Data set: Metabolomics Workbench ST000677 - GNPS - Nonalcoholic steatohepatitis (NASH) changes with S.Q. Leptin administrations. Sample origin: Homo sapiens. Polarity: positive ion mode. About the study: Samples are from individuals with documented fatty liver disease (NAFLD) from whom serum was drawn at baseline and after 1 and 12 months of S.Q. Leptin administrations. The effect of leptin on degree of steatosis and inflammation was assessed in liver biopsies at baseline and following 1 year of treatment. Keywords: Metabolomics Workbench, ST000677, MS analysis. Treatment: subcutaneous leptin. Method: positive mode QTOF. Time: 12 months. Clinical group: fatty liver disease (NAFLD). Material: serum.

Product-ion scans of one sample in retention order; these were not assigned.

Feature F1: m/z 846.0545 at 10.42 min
weak: 237.2219
medium: 184.0743; 548.4612; 549.5145; 572.4608; 599.5254; 600.5090; 601.5090; 616.6364; 758.5762; 785.6614
strong: 547.4750; 548.4931; 549.4872

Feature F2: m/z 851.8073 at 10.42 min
weak: 549.4825; 575.5046; 604.5403; 834.7474; 849.0472
medium: 550.4877; 553.5084; 554.5119; 576.5050; 579.5227; 580.5251; 605.5413; 606.5467
strong: 551.4939; 552.4999; 577.5103; 578.5135

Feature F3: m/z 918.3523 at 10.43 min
weak: 611.8881; 611.9351; 615.8942; 915.4131
medium: 612.8857; 614.8966
strong: 613.8896; 918.3492

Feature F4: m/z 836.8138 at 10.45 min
weak: 239.2371; 265.2524; 523.4753; 535.4698; 565.5157; 819.7389; 834.0934
medium: 549.4866; 551.5032; 591.5339
strong: 537.4866; 563.5022; 577.5178

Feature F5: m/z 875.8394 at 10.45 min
weak: 239.2365; 245.2265; 264.2401; 265.2528; 266.2560; 313.2740; 314.2776; 339.2889; 340.2937; 574.4911; 872.9966
medium: 263.2367; 603.5352; 604.5331; 840.7514
strong: 575.5005; 576.5042; 577.5153; 578.5190; 601.5157; 602.5198; 858.7601

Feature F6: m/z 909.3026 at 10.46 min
weak: 575.5063; 577.5154; 599.5040; 601.5163; 603.5287; 604.5216; 604.8369; 608.8505; 608.8801; 609.8652; 610.8594; 611.8718; 612.8684; 624.5079; 625.5021; 627.5355; 883.7646; 900.8001
medium: 605.8421; 606.8539; 607.8529
strong: 909.2926

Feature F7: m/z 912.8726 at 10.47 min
weak: 287.2359; 565.5132; 577.5142; 589.5186; 603.5342; 607.8526; 612.6047; 612.8828; 613.8917; 615.5314; 639.5303
medium: 264.2679; 591.5326; 608.8591; 609.8663; 610.8715; 611.8761; 613.5159; 614.6204; 625.5184; 895.7692
strong: 894.8616

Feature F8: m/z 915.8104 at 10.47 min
weak: 59.0630; 609.8694; 614.8913; 897.8688; 898.7761
medium: 610.8704; 613.8904
strong: 611.8782; 612.8845; 915.8109

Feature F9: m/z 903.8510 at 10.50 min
weak: 59.0623; 340.2935; 576.5063; 577.5105; 600.5045; 607.5562; 608.5567; 628.5353; 868.7706; 900.9272
medium: 578.5192; 579.5259; 580.5279; 601.5118; 629.5429; 630.5454
strong: 602.5195; 603.5252; 604.5308; 605.5400; 606.5437; 886.7859

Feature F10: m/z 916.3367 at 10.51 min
weak: 603.5247; 610.8701; 614.8956; 617.5482; 897.8828; 898.7968
medium: 611.8782; 612.8837; 613.8889
strong: 916.3384

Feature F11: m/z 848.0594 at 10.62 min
weak: 548.5063
medium: 547.4755; 548.5868; 550.5154; 551.4821; 551.5094; 573.5052; 574.4825; 575.4848; 575.5026; 575.5256; 577.5057; 601.5268; 603.5432; 760.6046
strong: 548.4767; 549.4758; 549.4993; 550.4935; 576.4938; 576.5300; 602.5225

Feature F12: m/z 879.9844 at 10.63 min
weak: 265.2519; 266.2552; 267.2581; 340.2920; 576.5045; 581.5402; 582.5437; 607.5568; 608.5645; 844.7781; 877.0070
medium: 577.5175; 603.5344; 604.5384; 862.7840
strong: 578.5219; 579.5248; 580.5275; 605.5410; 606.5443

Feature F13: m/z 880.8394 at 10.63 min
weak: 266.2568; 577.5139; 582.5446; 603.5375; 863.7916
medium: 578.5223; 604.5377; 605.5408; 607.5477
strong: 579.5255; 580.5291; 581.5319; 606.5447

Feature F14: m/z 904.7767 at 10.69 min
weak: 265.2509; 266.2555; 339.2876; 340.2924; 575.5011; 576.5045; 577.5096; 578.5204; 579.5250; 629.5491; 630.5510; 869.7820; 901.9328
medium: 601.5177; 602.5210; 606.5523; 607.5547; 631.5565; 887.7968
strong: 603.5279; 604.5352; 605.5389

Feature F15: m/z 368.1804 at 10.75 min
weak: 79.0570; 81.0700; 90.1161; 90.1220; 101.0624; 102.0892; 102.1268; 123.1142; 131.0859; 147.1213; 159.1114; 256.2071; 261.2583; 273.2651; 288.2742; 333.0931
medium: 89.1156
strong: 88.1127

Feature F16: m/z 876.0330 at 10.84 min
weak: 263.2382; 840.7433
medium: 601.5168; 603.5359; 604.5392; 858.7556
strong: 575.5001; 576.5040; 577.5129; 578.5206; 602.5198

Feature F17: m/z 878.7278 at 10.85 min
weak: 239.2365; 247.2414; 265.2519; 267.2672; 313.2729; 339.2883; 341.3046; 549.4848; 551.5026; 575.6798; 578.5234; 603.6213; 604.5346; 607.5576; 633.5770; 861.7898; 876.0095
strong: 577.5161; 579.5311; 605.5471

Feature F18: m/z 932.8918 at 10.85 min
weak: 576.5033; 577.5118; 578.5209; 579.5264; 602.5200; 606.5527; 607.5541; 629.5519; 630.5504; 634.5783; 635.5836; 658.5815; 659.5861; 897.8129; 929.8712
medium: 603.5320; 604.5364; 605.5405; 631.5632; 915.8273
strong: 632.5684; 633.5720

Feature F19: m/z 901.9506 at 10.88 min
weak: 263.2333; 339.2882; 578.5355; 580.5466; 599.5009; 600.5073; 602.6275; 605.5458; 606.5521; 627.5395; 628.5355; 866.7585; 884.8568; 898.9362
medium: 603.5312; 884.7823
strong: 601.5168; 602.5230; 604.5344

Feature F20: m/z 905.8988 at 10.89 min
weak: 265.2527; 266.2559; 267.2683; 339.2894; 341.3048; 575.5021; 576.5064; 577.5183; 580.5336; 631.5648; 634.5804; 870.7911; 902.9431
medium: 578.5220; 607.5681; 608.5663; 632.5687; 888.8098
strong: 603.5325; 604.5361; 605.5474; 606.5508

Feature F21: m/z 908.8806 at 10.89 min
weak: 610.5776; 633.5764; 891.8213; 905.9432
medium: 59.0628; 577.5152; 578.5193; 579.5211; 604.5388; 605.5371; 634.5835; 635.5817
strong: 606.5454; 607.5524; 608.5610; 609.5654

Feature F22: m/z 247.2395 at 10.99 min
weak: 81.0709; 93.0784; 95.0895; 96.0526; 109.9447; 115.9623; 121.0989; 133.0986; 163.1493; 170.0842; 187.9758
medium: 93.0681; 135.1161; 137.1312; 145.9661; 149.1336; 230.0322; 230.1436
strong: 127.9561; 169.9643; 186.9921; 247.2396

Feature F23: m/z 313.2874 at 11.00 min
weak: 81.0694; 109.1024; 119.0865; 121.1004; 135.1188; 145.0968; 147.1252; 163.1465; 173.1312; 189.1658; 203.1753; 215.1810; 229.1885; 239.0700; 244.9669; 253.2119
medium: 205.0860; 269.0445; 296.2073
strong: 91.0546; 149.0237; 313.2894

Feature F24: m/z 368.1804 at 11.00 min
weak: 90.1208; 102.0940; 102.1302; 161.1295; 199.9697; 233.2275; 257.2321; 266.9819; 323.3223; 333.9536; 351.2249; 351.2439; 368.1770
medium: 89.1162
strong: 88.1128

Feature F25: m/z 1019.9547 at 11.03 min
weak: 161.1306; 233.2268; 257.2233; 370.3537; 731.6572; 737.6754; 737.7038; 885.7897; 912.7896; 961.8538; 1016.7617
medium: 369.3492; 937.8190
strong: 1019.9498

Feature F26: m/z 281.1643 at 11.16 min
weak: 65.0403; 93.0340; 121.0274; 122.0308; 123.0342; 205.0855; 206.0894
medium: 207.0912; 281.1635
strong: 149.0228; 150.0258; 151.0283

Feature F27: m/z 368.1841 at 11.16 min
weak: 90.0933; 90.1183; 101.0590; 102.1337; 165.9804; 199.9619; 280.1089; 323.3198; 333.2236
strong: 88.1129; 89.1159

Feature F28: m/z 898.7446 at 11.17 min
weak: 261.2227; 575.5038; 581.5302; 597.4833; 609.5620; 610.5796; 611.5836; 625.4955; 625.5233; 895.9126
medium: 577.5159; 603.5314; 881.7574
strong: 599.4998; 601.5135

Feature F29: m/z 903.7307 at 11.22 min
weak: 578.5150; 601.5156; 605.5515; 606.5491; 621.4890; 623.4983; 630.5497; 886.7853
medium: 602.5205; 603.5329
strong: 604.5357

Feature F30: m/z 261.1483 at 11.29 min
weak: 81.0687; 149.1338; 160.0348
medium: 135.0028; 140.0024; 142.0355; 159.0333; 159.9991; 200.9215; 244.0902
strong: 98.9770; 201.0619; 242.9746; 244.1273; 244.1674

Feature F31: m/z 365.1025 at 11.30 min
weak: 203.0471; 279.1541
medium: 87.0981; 105.0331; 263.0255; 304.9676
strong: 149.0225; 320.2935

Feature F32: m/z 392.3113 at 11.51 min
weak: 57.0732; 71.0874; 113.1326; 114.1357; 121.0287; 168.0365; 261.1477; 262.1501; 279.1589; 280.1628
medium: 150.0263; 167.0329
strong: 149.0228

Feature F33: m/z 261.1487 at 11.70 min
weak: 88.1119; 149.0802; 159.9956; 207.1236
medium: 139.9998; 158.9900; 158.9962; 160.0360; 163.1384; 200.0523; 217.0861; 220.0909; 242.9655; 244.1990
strong: 98.9747; 201.0674

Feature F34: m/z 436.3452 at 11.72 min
weak: 71.0860; 88.1063; 88.1168; 102.1268; 149.0423; 217.0445; 261.0374; 261.0443; 279.1624; 357.9415; 375.9915; 376.2981; 377.1474; 419.3290
medium: 149.0219; 167.0316; 377.1213
strong: 391.2839; 436.3413

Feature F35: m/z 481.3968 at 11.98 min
weak: 226.9964; 317.1147; 332.9897; 363.0069; 365.1094; 373.9710; 420.9546; 421.1554; 421.2377; 436.9679; 439.2271; 446.3692; 464.3726; 479.7518
medium: 88.1131; 89.1156; 167.9938; 168.9941; 301.1402; 413.2658; 463.2579
strong: 481.3961

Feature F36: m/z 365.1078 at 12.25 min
weak: 59.0629; 80.9494; 86.0961; 88.1126; 102.1301; 128.9532; 149.0222; 185.0417; 203.0513; 205.0845; 244.9194; 263.0169; 278.9245; 279.1564; 304.8530; 304.9035; 304.9609; 304.9793; 320.9767; 330.2544
medium: 320.2943
strong: 365.1082

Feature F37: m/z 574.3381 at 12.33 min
weak: 296.1849; 574.3380
medium: 149.0223; 205.0851
strong: 279.1582
